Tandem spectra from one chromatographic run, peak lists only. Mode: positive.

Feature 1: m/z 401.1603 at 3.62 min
107.051 <0.18> 133.104 <0.16> 151.043 <0.17> 167.069 <0.50> 207.064 <0.23> 215.072 <0.27> 215.984 <0.14> 216.126 <0.21> 217.085 <0.91> 220.081 <0.20> 231.078 <0.17> 245.133 <0.66> 247.107 <0.20> 262.107 <0.15> 264.113 <0.16> 265.085 <0.14> 280.100 <0.19> 282.084 <0.19> 299.088 <0.22> 301.059 <0.14> 307.110 <0.20> 315.088 <0.14> 323.085 <0.14> 323.130 <0.22> 330.113 <0.38> 331.123 <0.23> 331.198 <0.16> 336.100 <0.20> 339.127 <0.25> 344.150 <0.14> 369.134 <0.16> 382.229 <0.22> 383.156 <0.54> 384.152 <0.34> 384.211 <0.17> 401.165 <1.00>

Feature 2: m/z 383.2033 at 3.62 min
101.060 <0.11> 109.063 <0.11> 123.042 <0.48> 124.043 <0.10> 149.059 <0.08> 149.093 <0.12> 163.111 <0.10> 165.093 <0.14> 167.070 <0.19> 169.073 <0.11> 173.134 <0.11> 182.126 <0.10> 189.067 <0.10> 189.111 <0.10> 191.104 <0.10> 193.122 <0.15> 230.148 <0.09> 231.183 <0.12> 241.081 <0.09> 253.077 <0.09> 260.175 <0.09> 275.194 <0.12> 277.140 <0.13> 279.109 <0.09> 303.179 <0.09> 313.135 <0.10> 326.200 <0.12> 327.061 <0.08> 328.098 <0.10> 331.210 <0.10> 365.167 <0.12> 365.195 <0.12> 367.221 <0.09> 381.182 <0.19> 381.213 <0.15> 383.199 <1.00>

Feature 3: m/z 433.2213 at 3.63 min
115.074 <0.30> 118.086 <0.47> 123.042 <0.34> 135.065 <0.31> 143.109 <0.35> 145.061 <0.65> 153.070 <0.61> 153.098 <0.39> 175.083 <0.41> 178.997 <0.37> 181.050 <0.32> 184.107 <0.34> 185.129 <0.36> 187.151 <0.44> 209.041 <0.36> 213.097 <0.37> 233.075 <0.39> 235.099 <1.00> 236.141 <0.30> 240.085 <0.41> 249.148 <0.51> 252.166 <0.58> 253.128 <0.34> 255.176 <0.30> 294.076 <0.35> 296.131 <0.37> 306.156 <0.41> 307.165 <0.82> 330.111 <0.33> 346.208 <0.39> 397.218 <0.48> 399.236 <0.40> 403.142 <0.44> 415.203 <0.35> 431.203 <0.62> 431.237 <0.30>

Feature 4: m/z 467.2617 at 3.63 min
128.070 <0.06> 137.092 <0.05> 149.095 <0.06> 156.106 <0.06> 163.037 <0.06> 171.043 <0.07> 177.089 <0.06> 183.081 <0.05> 193.082 <0.05> 207.130 <0.05> 209.139 <0.06> 213.124 <0.05> 214.042 <0.07> 219.068 <0.08> 219.107 <0.07> 233.117 <0.06> 241.078 <0.05> 245.134 <0.05> 251.121 <0.12> 267.159 <0.07> 275.150 <0.06> 282.191 <0.06> 288.081 <0.05> 291.152 <0.06> 295.163 <0.05> 297.126 <0.06> 298.137 <0.07> 303.081 <0.05> 325.150 <0.06> 379.202 <0.06> 404.252 <0.05> 415.225 <0.05> 447.239 <0.05> 465.200 <0.10> 465.248 <0.24> 467.262 <1.00>

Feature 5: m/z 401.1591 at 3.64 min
91.053 <0.13> 99.045 <0.17> 158.073 <0.12> 167.070 <0.77> 183.094 <0.11> 187.079 <0.21> 190.064 <0.12> 193.155 <0.11> 196.065 <0.11> 205.081 <0.22> 217.083 <0.49> 229.166 <0.12> 233.094 <0.12> 233.154 <0.12> 245.138 <0.12> 247.096 <0.19> 254.053 <0.19> 273.092 <0.14> 291.104 <0.15> 299.087 <0.14> 312.158 <0.13> 315.076 <0.18> 319.093 <0.14> 330.106 <0.49> 331.118 <0.32> 341.128 <0.13> 351.120 <0.23> 353.100 <0.14> 367.210 <0.20> 368.120 <0.23> 372.147 <0.13> 383.153 <0.78> 384.137 <0.14> 399.177 <0.15> 399.332 <0.13> 401.165 <1.00>

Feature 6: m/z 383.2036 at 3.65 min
93.072 <0.22> 99.045 <0.60> 121.072 <0.22> 123.035 <0.36> 123.049 <0.57> 125.088 <0.58> 143.106 <0.33> 167.062 <0.28> 173.081 <0.31> 177.085 <0.28> 199.100 <0.33> 203.095 <0.30> 225.109 <0.42> 229.074 <0.26> 233.113 <0.27> 234.053 <0.24> 242.155 <0.36> 247.132 <0.23> 250.110 <0.26> 279.046 <0.23> 280.230 <0.31> 281.061 <0.25> 290.146 <0.34> 301.214 <0.23> 309.057 <0.23> 310.019 <0.25> 311.114 <0.31> 313.168 <0.32> 323.107 <0.24> 323.179 <0.33> 325.195 <0.35> 347.102 <0.23> 364.243 <0.36> 381.175 <1.00> 381.211 <0.49> 381.269 <0.24>

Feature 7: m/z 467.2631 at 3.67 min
89.028 <0.09> 100.112 <0.08> 109.068 <0.08> 123.078 <0.09> 126.096 <0.08> 167.106 <0.12> 172.134 <0.11> 191.102 <0.08> 225.112 <0.08> 229.140 <0.09> 247.127 <0.08> 249.108 <0.13> 250.117 <0.08> 251.100 <0.10> 251.130 <0.16> 265.145 <0.26> 273.102 <0.07> 283.080 <0.08> 296.117 <0.08> 299.070 <0.08> 305.158 <0.07> 334.209 <0.08> 349.196 <0.10> 351.176 <0.14> 352.184 <0.09> 363.159 <0.10> 387.179 <0.07> 392.207 <0.08> 407.202 <0.09> 409.250 <0.12> 419.241 <0.09> 423.218 <0.08> 449.243 <0.07> 465.239 <0.59> 465.317 <0.11> 467.261 <1.00>

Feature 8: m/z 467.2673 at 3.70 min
99.040 <0.18> 135.076 <0.08> 137.057 <0.07> 143.082 <0.08> 151.078 <0.08> 157.078 <0.07> 167.113 <0.14> 178.085 <0.07> 182.086 <0.07> 183.112 <0.07> 193.127 <0.09> 205.125 <0.07> 211.099 <0.08> 219.022 <0.07> 233.087 <0.11> 233.123 <0.11> 235.139 <0.09> 245.120 <0.07> 246.999 <0.07> 257.111 <0.07> 266.177 <0.11> 281.131 <0.08> 289.147 <0.10> 308.154 <0.07> 333.158 <0.07> 336.192 <0.11> 349.180 <0.07> 351.216 <0.12> 365.199 <0.08> 372.094 <0.07> 407.231 <0.07> 423.149 <0.09> 449.270 <0.08> 464.277 <0.07> 465.250 <0.51> 467.268 <1.00>

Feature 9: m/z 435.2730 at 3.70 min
115.044 <0.12> 123.080 <0.11> 125.099 <0.12> 162.138 <0.08> 163.085 <0.09> 192.072 <0.11> 199.029 <0.09> 211.084 <0.10> 218.070 <0.08> 231.143 <0.12> 233.082 <0.08> 235.108 <0.18> 249.141 <0.10> 267.169 <0.10> 277.163 <0.10> 284.128 <0.10> 291.200 <0.08> 294.100 <0.11> 321.123 <0.07> 334.169 <0.08> 335.181 <0.08> 359.177 <0.10> 374.226 <0.08> 381.218 <0.11> 390.271 <0.09> 398.271 <0.09> 401.264 <0.11> 413.135 <0.08> 416.249 <0.15> 417.271 <0.11> 419.229 <0.11> 419.293 <0.09> 427.228 <0.08> 433.220 <0.18> 433.243 <0.18> 435.275 <1.00>

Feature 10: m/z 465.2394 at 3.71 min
125.098 <0.39> 157.063 <0.37> 173.108 <0.37> 179.113 <0.46> 181.094 <0.37> 189.143 <0.39> 195.116 <0.35> 207.108 <0.39> 223.134 <0.35> 250.161 <0.74> 251.123 <1.00> 265.144 <0.46> 268.138 <0.41> 279.139 <0.38> 279.168 <0.49> 281.122 <0.50> 293.143 <0.46> 303.202 <0.37> 307.162 <0.55> 307.857 <0.37> 309.172 <0.67> 313.212 <0.36> 331.186 <0.35> 336.188 <0.34> 346.216 <0.34> 347.182 <0.36> 351.185 <0.82> 351.255 <0.34> 377.234 <0.39> 385.308 <0.49> 407.207 <0.40> 409.230 <0.42> 445.205 <0.40> 449.257 <0.47> 463.197 <0.63> 463.244 <0.93>

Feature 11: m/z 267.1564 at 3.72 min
95.088 <0.98> 123.077 <0.23> 127.071 <0.41> 137.180 <0.18> 153.052 <0.51> 153.107 <0.62> 153.120 <0.39> 165.087 <0.50> 173.133 <1.00> 177.115 <0.64> 183.130 <0.82> 191.099 <0.56> 191.179 <0.56> 193.131 <0.81> 205.082 <0.44> 208.109 <0.68> 209.109 <0.83> 210.155 <0.90> 220.020 <0.60> 222.071 <0.79> 226.165 <0.55> 233.123 <0.34> 233.221 <0.69> 249.075 <0.65> 263.825 <0.21>

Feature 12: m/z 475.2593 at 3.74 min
89.058 <0.10> 95.049 <0.09> 99.041 <0.10> 124.048 <0.09> 133.083 <0.33> 139.109 <0.08> 164.105 <0.08> 165.056 <0.15> 166.086 <0.10> 175.096 <0.20> 177.115 <0.36> 181.051 <0.13> 189.112 <0.08> 193.123 <0.09> 219.064 <0.09> 227.126 <0.11> 233.082 <0.10> 235.082 <0.09> 242.160 <0.10> 243.137 <0.14> 245.140 <0.18> 246.135 <0.08> 247.133 <0.09> 263.140 <0.10> 267.149 <0.10> 271.163 <0.13> 301.079 <0.10> 321.143 <0.11> 368.134 <0.08> 383.301 <0.10> 390.225 <0.12> 415.231 <0.14> 417.245 <0.12> 438.263 <0.09> 473.240 <0.15> 475.254 <1.00>

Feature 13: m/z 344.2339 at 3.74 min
95.049 <0.07> 96.052 <0.06> 125.101 <0.07> 137.100 <0.07> 143.102 <0.07> 151.119 <0.11> 153.090 <0.07> 155.097 <0.07> 157.097 <0.07> 161.062 <0.07> 163.077 <0.13> 166.121 <0.06> 181.050 <1.00> 183.048 <0.06> 195.075 <0.06> 200.061 <0.05> 209.124 <0.08> 209.160 <0.12> 247.098 <0.06> 248.123 <0.07> 253.051 <0.10> 265.114 <0.07> 267.174 <0.05> 276.111 <0.06> 285.159 <0.07> 291.190 <0.13> 293.160 <0.07> 293.211 <0.06> 309.209 <0.09> 310.216 <0.06> 311.121 <0.07> 311.219 <0.15> 325.158 <0.06> 325.203 <0.11> 342.151 <0.08> 342.272 <0.07>

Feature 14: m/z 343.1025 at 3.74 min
99.041 <0.20> 100.049 <0.20> 101.058 <0.30> 120.077 <0.24> 123.113 <0.34> 125.057 <0.19> 155.066 <0.44> 159.111 <0.15> 160.084 <0.20> 161.119 <0.22> 163.068 <0.69> 163.109 <0.21> 164.074 <0.31> 165.122 <0.21> 167.095 <0.20> 173.138 <0.28> 181.047 <1.00> 195.110 <0.18> 197.114 <0.20> 211.125 <0.19> 217.117 <0.22> 226.143 <0.18> 233.145 <0.19> 237.150 <0.17> 240.076 <0.27> 241.124 <0.23> 245.189 <0.21> 255.097 <0.18> 289.187 <0.21> 291.192 <0.15> 303.100 <0.16> 309.196 <0.20> 315.134 <0.16> 325.193 <0.32> 326.172 <0.17> 327.166 <0.17>

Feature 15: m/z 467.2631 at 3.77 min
121.065 <0.10> 135.083 <0.11> 176.120 <0.12> 191.113 <0.10> 203.107 <0.14> 207.142 <0.18> 211.070 <0.09> 215.130 <0.12> 216.096 <0.10> 225.108 <0.11> 233.125 <0.09> 240.098 <0.15> 255.179 <0.09> 259.112 <0.09> 291.149 <0.09> 293.130 <0.10> 293.168 <0.11> 295.058 <0.11> 307.152 <0.10> 349.155 <0.10> 379.087 <0.12> 389.193 <0.11> 391.190 <0.11> 405.234 <0.11> 407.204 <0.11> 407.238 <0.10> 409.246 <0.18> 413.234 <0.10> 419.243 <0.11> 429.254 <0.20> 433.162 <0.09> 433.251 <0.09> 464.176 <0.09> 464.268 <0.18> 465.247 <0.42> 467.266 <1.00>

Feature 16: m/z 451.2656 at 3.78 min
123.039 <0.07> 139.105 <0.05> 155.102 <0.06> 164.120 <0.04> 167.106 <0.04> 171.043 <0.06> 173.132 <0.04> 175.081 <0.05> 187.109 <0.06> 201.127 <0.04> 214.171 <0.03> 218.156 <0.05> 227.130 <0.11> 237.101 <0.06> 251.090 <0.04> 251.124 <0.06> 259.116 <0.03> 280.088 <0.04> 283.153 <0.04> 287.144 <0.04> 290.113 <0.05> 299.107 <0.04> 303.090 <0.07> 320.180 <0.04> 333.202 <0.05> 344.097 <0.03> 355.085 <0.05> 375.178 <0.06> 393.185 <0.07> 418.154 <0.05> 431.226 <0.04> 435.230 <0.04> 435.262 <0.03> 435.304 <0.06> 449.248 <0.41> 451.265 <1.00>

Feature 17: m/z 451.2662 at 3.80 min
99.045 <0.05> 108.089 <0.05> 123.044 <0.04> 123.122 <0.04> 125.093 <0.03> 159.105 <0.04> 161.062 <0.05> 176.078 <0.06> 182.087 <0.05> 199.070 <0.04> 203.071 <0.04> 207.012 <0.03> 209.083 <0.04> 214.043 <0.04> 219.120 <0.04> 236.169 <0.04> 239.148 <0.04> 246.136 <0.04> 251.130 <0.05> 264.122 <0.04> 281.159 <0.04> 299.089 <0.05> 300.091 <0.05> 311.094 <0.04> 315.101 <0.03> 316.213 <0.04> 351.170 <0.04> 388.255 <0.04> 393.222 <0.04> 415.174 <0.04> 418.196 <0.04> 431.271 <0.04> 433.270 <0.06> 439.095 <0.04> 449.246 <0.24> 451.264 <1.00>

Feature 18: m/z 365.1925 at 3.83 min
121.059 <0.13> 123.052 <0.18> 125.059 <0.14> 133.102 <0.14> 161.059 <0.15> 164.070 <0.18> 165.081 <0.18> 167.077 <0.19> 167.104 <0.16> 179.063 <0.24> 183.113 <0.17> 187.126 <0.13> 187.146 <0.15> 195.099 <0.15> 195.142 <0.19> 196.123 <0.17> 199.133 <0.24> 202.114 <0.13> 203.078 <0.15> 211.125 <0.13> 215.159 <0.14> 225.110 <0.16> 226.070 <0.17> 227.072 <0.24> 229.120 <0.15> 238.030 <0.15> 253.164 <0.14> 265.136 <0.17> 283.128 <0.18> 317.191 <0.21> 329.175 <0.15> 337.166 <0.13> 349.193 <0.18> 363.205 <0.20> 363.245 <0.17> 365.191 <1.00>

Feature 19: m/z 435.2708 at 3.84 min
93.068 <0.08> 121.064 <0.11> 125.101 <0.12> 139.114 <0.09> 161.056 <0.09> 163.106 <0.09> 167.074 <0.17> 170.081 <0.08> 184.099 <0.08> 187.102 <0.09> 211.147 <0.10> 217.120 <0.07> 219.146 <0.09> 220.112 <0.09> 235.097 <0.08> 235.209 <0.08> 237.151 <0.10> 249.137 <0.11> 257.149 <0.08> 261.107 <0.09> 267.159 <0.17> 335.174 <0.08> 347.188 <0.08> 385.137 <0.08> 394.245 <0.08> 401.259 <0.10> 406.324 <0.12> 415.221 <0.08> 417.237 <0.15> 417.266 <0.20> 418.158 <0.11> 418.226 <0.08> 419.279 <0.14> 433.213 <0.34> 433.261 <0.08> 435.274 <1.00>

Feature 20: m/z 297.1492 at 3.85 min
99.045 <0.30> 102.052 <0.16> 107.053 <0.23> 122.108 <0.16> 125.096 <0.17> 133.062 <0.18> 133.095 <0.22> 137.135 <0.21> 159.101 <0.17> 164.113 <0.31> 173.129 <0.38> 175.118 <0.16> 192.107 <0.18> 194.068 <0.17> 197.118 <0.21> 201.123 <0.18> 209.115 <1.00> 211.072 <0.29> 225.095 <0.19> 233.107 <0.17> 238.086 <0.16> 242.093 <0.19> 253.086 <0.25> 253.136 <0.18> 255.251 <0.18> 257.246 <0.84> 259.209 <0.17> 260.211 <0.16> 261.181 <0.24> 275.247 <0.30> 277.217 <0.22> 279.133 <0.47> 279.162 <0.18> 280.135 <0.19> 295.143 <0.28> 295.188 <0.90>

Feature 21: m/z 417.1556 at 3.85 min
93.069 <0.13> 107.051 <0.34> 125.060 <0.17> 132.051 <0.18> 141.028 <0.14> 167.066 <0.20> 175.071 <0.17> 181.048 <0.60> 181.085 <0.13> 191.072 <1.00> 191.142 <0.12> 196.116 <0.13> 205.083 <0.12> 209.164 <0.15> 213.119 <0.22> 224.152 <0.13> 234.081 <0.14> 235.166 <0.20> 247.176 <0.13> 259.167 <0.20> 263.095 <0.40> 263.135 <0.17> 306.217 <0.17> 321.112 <0.14> 324.087 <0.13> 325.089 <0.17> 335.152 <0.13> 337.108 <0.16> 345.237 <0.12> 357.133 <0.21> 357.201 <0.14> 370.150 <0.16> 381.188 <0.13> 385.136 <0.12> 401.230 <0.17> 417.160 <0.46>

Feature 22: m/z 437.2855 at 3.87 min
109.064 <0.03> 119.087 <0.01> 147.111 <0.01> 153.093 <0.02> 181.087 <0.03> 183.097 <0.01> 184.067 <0.01> 189.128 <0.01> 209.080 <0.02> 219.141 <0.02> 229.114 <0.02> 233.078 <0.01> 251.119 <0.01> 254.094 <0.02> 259.138 <0.02> 269.143 <0.02> 278.169 <0.02> 291.194 <0.01> 295.087 <0.02> 311.225 <0.02> 323.084 <0.02> 335.181 <0.02> 349.193 <0.02> 349.243 <0.02> 351.220 <0.01> 373.199 <0.01> 374.243 <0.02> 379.213 <0.02> 381.241 <0.02> 401.259 <0.02> 417.189 <0.02> 417.264 <0.03> 423.258 <0.01> 435.234 <0.17> 435.272 <0.17> 437.286 <1.00>

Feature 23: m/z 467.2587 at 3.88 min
101.056 <0.08> 107.088 <0.12> 108.086 <0.09> 147.106 <0.09> 151.112 <0.09> 181.052 <0.11> 193.080 <0.09> 195.033 <0.10> 197.077 <0.07> 197.114 <0.09> 207.142 <0.08> 234.086 <0.08> 237.140 <0.10> 241.100 <0.09> 247.130 <0.09> 251.124 <0.18> 251.162 <0.10> 260.145 <0.12> 265.137 <0.10> 266.191 <0.07> 267.163 <0.09> 281.135 <0.07> 293.132 <0.10> 323.146 <0.10> 334.211 <0.09> 349.193 <0.08> 358.137 <0.13> 363.171 <0.13> 367.216 <0.09> 383.221 <0.08> 385.192 <0.12> 449.284 <0.08> 450.258 <0.11> 465.236 <0.38> 465.276 <0.12> 467.255 <1.00>

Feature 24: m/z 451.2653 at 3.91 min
114.069 <0.08> 115.053 <0.06> 123.043 <0.10> 133.094 <0.06> 177.117 <0.05> 197.066 <0.06> 203.144 <0.07> 209.120 <0.05> 213.107 <0.06> 223.100 <0.05> 248.137 <0.08> 249.097 <0.06> 249.145 <0.07> 251.118 <0.06> 251.160 <0.09> 262.183 <0.08> 264.162 <0.05> 265.076 <0.06> 271.084 <0.06> 279.162 <0.08> 290.177 <0.05> 291.148 <0.05> 309.162 <0.14> 320.191 <0.06> 352.210 <0.07> 360.093 <0.06> 395.232 <0.06> 397.216 <0.07> 406.297 <0.05> 431.210 <0.06> 433.243 <0.07> 435.274 <0.07> 449.210 <0.20> 449.252 <0.65> 449.300 <0.07> 451.265 <1.00>

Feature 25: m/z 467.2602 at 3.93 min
133.105 <0.23> 149.056 <0.15> 173.131 <0.17> 178.123 <0.20> 179.100 <0.15> 183.104 <0.15> 184.105 <0.35> 186.071 <0.15> 205.083 <0.17> 209.123 <0.24> 225.101 <0.19> 226.063 <0.21> 249.110 <0.14> 251.136 <0.26> 261.111 <0.26> 261.149 <0.16> 270.140 <0.15> 281.180 <0.17> 283.170 <0.15> 286.181 <0.15> 309.158 <0.41> 315.163 <0.16> 349.185 <0.18> 365.021 <0.16> 367.200 <0.29> 369.239 <0.16> 381.183 <0.15> 407.220 <0.21> 408.210 <0.14> 410.220 <0.16> 431.281 <0.19> 433.302 <0.17> 449.285 <0.20> 464.246 <0.16> 465.250 <0.90> 467.265 <1.00>

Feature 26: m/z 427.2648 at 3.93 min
85.067 <0.55> 93.071 <0.57> 119.045 <0.37> 121.104 <0.41> 124.087 <0.67> 133.103 <0.54> 135.123 <0.46> 136.081 <0.39> 161.129 <0.44> 165.056 <0.51> 165.130 <0.46> 167.138 <0.49> 172.092 <0.49> 173.131 <1.00> 205.088 <0.52> 209.111 <0.39> 225.137 <0.43> 227.161 <0.41> 251.170 <0.64> 253.141 <0.56> 254.093 <0.43> 259.213 <0.47> 262.143 <0.41> 275.140 <0.52> 275.215 <0.46> 287.041 <0.39> 294.217 <0.41> 333.143 <0.59> 352.216 <0.46> 353.231 <0.39> 389.285 <0.45> 390.243 <0.42> 393.260 <0.46> 407.236 <0.60> 425.244 <0.40> 425.268 <0.52>

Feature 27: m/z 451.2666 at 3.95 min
83.046 <0.06> 85.064 <0.06> 126.102 <0.05> 127.073 <0.04> 131.109 <0.04> 141.087 <0.04> 143.101 <0.04> 151.081 <0.07> 164.081 <0.04> 165.091 <0.05> 175.111 <0.04> 189.122 <0.06> 191.152 <0.05> 195.099 <0.06> 218.085 <0.05> 230.096 <0.04> 231.122 <0.07> 233.120 <0.04> 243.140 <0.04> 251.166 <0.09> 253.142 <0.04> 308.189 <0.04> 335.174 <0.05> 350.198 <0.05> 351.215 <0.04> 359.245 <0.05> 393.233 <0.10> 416.205 <0.05> 431.265 <0.04> 432.235 <0.07> 433.306 <0.04> 434.265 <0.05> 435.265 <0.06> 435.285 <0.05> 449.244 <0.39> 451.264 <1.00>

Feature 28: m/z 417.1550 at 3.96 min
85.063 <0.15> 143.060 <0.15> 153.093 <0.17> 161.051 <0.17> 167.070 <0.34> 181.046 <0.98> 183.098 <0.17> 187.070 <0.16> 191.069 <1.00> 192.074 <0.18> 207.069 <0.16> 211.096 <0.16> 219.080 <0.16> 223.057 <0.18> 225.083 <0.19> 233.080 <0.44> 237.108 <0.19> 240.163 <0.18> 243.124 <0.27> 246.062 <0.16> 263.098 <0.44> 264.089 <0.29> 281.127 <0.21> 289.229 <0.16> 291.205 <0.20> 325.124 <0.22> 330.106 <0.19> 343.243 <0.16> 373.162 <0.19> 381.227 <0.18> 398.167 <0.18> 415.203 <0.25> 415.231 <0.34> 415.333 <0.17> 415.368 <0.20> 417.152 <0.95>

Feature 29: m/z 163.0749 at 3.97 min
105.030 <0.06> 163.076 <1.00>

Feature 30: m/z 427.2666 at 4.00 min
95.082 <0.03> 106.072 <0.02> 107.047 <0.02> 107.083 <0.04> 109.063 <0.03> 123.042 <0.04> 127.072 <0.03> 149.096 <0.02> 167.109 <0.03> 175.116 <0.03> 179.106 <0.03> 207.136 <0.04> 209.110 <0.03> 223.138 <0.06> 235.125 <0.03> 237.075 <0.03> 242.149 <0.02> 273.189 <0.02> 275.132 <0.04> 278.146 <0.02> 284.198 <0.02> 285.163 <0.02> 323.252 <0.02> 325.155 <0.03> 351.212 <0.02> 355.221 <0.02> 361.266 <0.02> 389.226 <0.04> 391.242 <0.04> 409.021 <0.02> 409.261 <0.04> 425.172 <0.02> 425.217 <0.07> 425.247 <0.17> 425.287 <0.04> 427.264 <1.00>

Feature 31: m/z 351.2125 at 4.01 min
87.079 <0.06> 111.046 <0.08> 157.098 <0.08> 167.105 <0.10> 169.057 <0.08> 171.115 <0.07> 173.095 <0.10> 175.078 <0.09> 177.126 <0.10> 179.108 <0.08> 181.079 <0.08> 185.131 <0.07> 190.091 <0.06> 191.110 <0.13> 197.010 <0.07> 201.121 <0.07> 206.149 <0.08> 207.139 <0.07> 215.117 <0.06> 233.119 <0.07> 241.197 <0.06> 249.222 <0.07> 251.131 <0.09> 273.165 <0.08> 281.174 <0.08> 288.196 <0.07> 289.156 <0.07> 291.169 <0.12> 295.228 <0.07> 305.105 <0.08> 306.214 <0.06> 315.194 <0.10> 333.204 <0.22> 335.178 <0.06> 349.194 <0.96> 351.216 <1.00>

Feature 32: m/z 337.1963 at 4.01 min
105.018 <0.05> 123.040 <0.06> 133.108 <0.06> 171.122 <0.04> 181.080 <0.03> 189.087 <0.04> 189.130 <0.06> 197.113 <0.04> 207.100 <0.05> 208.146 <0.03> 217.151 <0.04> 221.191 <0.03> 223.094 <0.04> 249.139 <0.04> 255.155 <0.04> 259.173 <0.04> 261.176 <0.05> 265.171 <0.03> 273.192 <0.03> 275.205 <0.03> 279.069 <0.03> 289.140 <0.03> 290.178 <0.04> 294.255 <0.05> 295.147 <0.03> 301.163 <0.05> 303.190 <0.04> 310.239 <0.04> 313.143 <0.05> 315.082 <0.03> 319.222 <0.07> 320.161 <0.03> 321.153 <0.04> 335.177 <0.10> 335.221 <0.09> 337.196 <1.00>

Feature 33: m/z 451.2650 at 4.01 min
97.065 <0.04> 99.046 <0.04> 99.078 <0.04> 129.059 <0.06> 139.110 <0.05> 170.080 <0.04> 175.081 <0.04> 175.111 <0.05> 183.098 <0.04> 189.106 <0.04> 209.128 <0.04> 223.141 <0.05> 227.134 <0.07> 235.073 <0.04> 235.130 <0.08> 237.107 <0.05> 245.139 <0.06> 249.149 <0.08> 265.152 <0.05> 285.109 <0.04> 293.170 <0.07> 325.170 <0.04> 329.094 <0.04> 333.179 <0.07> 335.186 <0.13> 359.237 <0.05> 363.196 <0.03> 377.205 <0.04> 393.223 <0.18> 395.233 <0.04> 416.220 <0.04> 431.260 <0.10> 433.249 <0.06> 449.206 <0.04> 449.252 <0.49> 451.266 <1.00>

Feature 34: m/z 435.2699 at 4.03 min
91.056 <0.04> 95.046 <0.04> 123.115 <0.04> 161.099 <0.03> 166.091 <0.04> 173.139 <0.04> 177.135 <0.03> 179.073 <0.04> 181.088 <0.05> 209.138 <0.03> 221.087 <0.03> 229.103 <0.03> 237.112 <0.06> 245.048 <0.04> 250.110 <0.03> 251.160 <0.03> 262.107 <0.05> 269.190 <0.05> 274.150 <0.03> 275.042 <0.03> 281.120 <0.03> 293.174 <0.05> 295.093 <0.03> 333.203 <0.03> 354.206 <0.03> 388.177 <0.03> 389.157 <0.03> 391.146 <0.03> 392.241 <0.03> 417.254 <0.04> 418.259 <0.03> 419.207 <0.03> 419.288 <0.03> 433.214 <0.04> 433.264 <0.15> 435.271 <1.00>

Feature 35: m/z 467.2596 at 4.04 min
109.105 <0.05> 123.074 <0.04> 123.120 <0.05> 145.068 <0.05> 151.081 <0.05> 163.078 <0.08> 163.110 <0.05> 165.094 <0.06> 179.147 <0.05> 183.105 <0.05> 206.065 <0.05> 225.080 <0.04> 226.093 <0.04> 233.064 <0.04> 233.121 <0.06> 239.090 <0.04> 251.126 <0.37> 252.122 <0.06> 259.063 <0.05> 267.160 <0.04> 274.126 <0.06> 277.106 <0.07> 279.150 <0.05> 293.211 <0.07> 305.152 <0.06> 309.173 <0.05> 318.217 <0.04> 321.079 <0.04> 340.133 <0.04> 391.169 <0.04> 409.230 <0.08> 425.093 <0.04> 451.228 <0.06> 465.242 <0.08> 465.285 <0.06> 467.263 <1.00>

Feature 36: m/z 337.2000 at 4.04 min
109.068 <0.11> 121.064 <0.12> 171.110 <0.08> 173.084 <0.05> 178.082 <0.06> 179.075 <0.11> 183.066 <0.09> 187.115 <0.08> 205.129 <0.11> 225.106 <0.07> 227.191 <0.07> 228.158 <0.11> 232.130 <0.06> 237.114 <0.07> 254.141 <0.05> 263.126 <0.07> 265.138 <0.06> 273.129 <0.05> 275.198 <0.10> 277.103 <0.03> 285.179 <0.07> 286.205 <0.10> 291.149 <0.10> 292.221 <0.02> 295.093 <0.08> 296.219 <0.05> 308.060 <0.11> 311.183 <0.03> 319.084 <0.08> 319.179 <0.06> 321.207 <0.08> 335.186 <0.12> 335.218 <0.37> 337.199 <1.00>

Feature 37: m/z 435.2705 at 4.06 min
151.076 <0.02> 166.053 <0.03> 185.112 <0.03> 189.109 <0.03> 193.082 <0.02> 205.097 <0.03> 205.125 <0.04> 209.081 <0.04> 213.110 <0.05> 221.088 <0.02> 226.124 <0.02> 227.125 <0.05> 228.106 <0.03> 229.125 <0.03> 231.129 <0.11> 235.170 <0.04> 245.136 <0.06> 249.142 <0.03> 261.117 <0.05> 265.118 <0.03> 271.047 <0.02> 273.187 <0.02> 281.080 <0.03> 340.144 <0.02> 343.227 <0.02> 377.103 <0.03> 379.220 <0.03> 391.242 <0.03> 392.271 <0.02> 401.220 <0.07> 415.226 <0.03> 417.160 <0.02> 417.257 <0.05> 419.280 <0.03> 433.250 <0.13> 435.271 <1.00>

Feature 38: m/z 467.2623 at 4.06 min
85.040 <0.14> 95.084 <0.15> 125.099 <0.14> 143.106 <0.11> 162.062 <0.09> 162.135 <0.08> 171.088 <0.08> 185.115 <0.10> 209.159 <0.08> 211.131 <0.08> 213.172 <0.08> 235.167 <0.07> 251.129 <0.55> 261.184 <0.11> 265.141 <0.14> 271.093 <0.10> 280.075 <0.11> 291.161 <0.12> 293.134 <0.12> 301.110 <0.08> 309.179 <0.11> 323.224 <0.08> 324.192 <0.08> 340.116 <0.09> 349.242 <0.08> 359.217 <0.08> 373.101 <0.08> 391.204 <0.07> 409.221 <0.09> 430.226 <0.12> 448.248 <0.15> 451.229 <0.13> 451.276 <0.12> 465.242 <0.50> 465.281 <0.34> 467.262 <1.00>

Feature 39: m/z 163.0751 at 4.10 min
105.035 <0.22> 163.074 <1.00>

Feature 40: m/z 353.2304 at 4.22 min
95.047 <0.05> 121.101 <0.05> 161.066 <0.06> 169.082 <0.02> 177.132 <0.04> 193.117 <0.05> 207.133 <0.05> 247.157 <0.04> 255.715 <0.01> 267.153 <0.06> 275.120 <0.01> 289.181 <0.03> 292.204 <0.03> 295.223 <0.04> 301.214 <0.03> 306.213 <0.02> 310.194 <0.03> 315.202 <0.04> 316.197 <0.06> 319.211 <0.07> 333.190 <0.04> 335.184 <0.05> 337.130 <0.04> 351.165 <0.06> 351.213 <0.24> 353.227 <1.00>

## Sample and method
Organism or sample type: Homo sapiens
Mass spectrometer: maXis
Preparation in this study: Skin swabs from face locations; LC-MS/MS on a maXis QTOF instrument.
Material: facial skin swab
Time: day 1, 8 hours after first use
Treatment: Colgate facial cleanser
Dataset: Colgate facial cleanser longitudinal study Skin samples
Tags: Facial cleanser, skin, temporal
Repository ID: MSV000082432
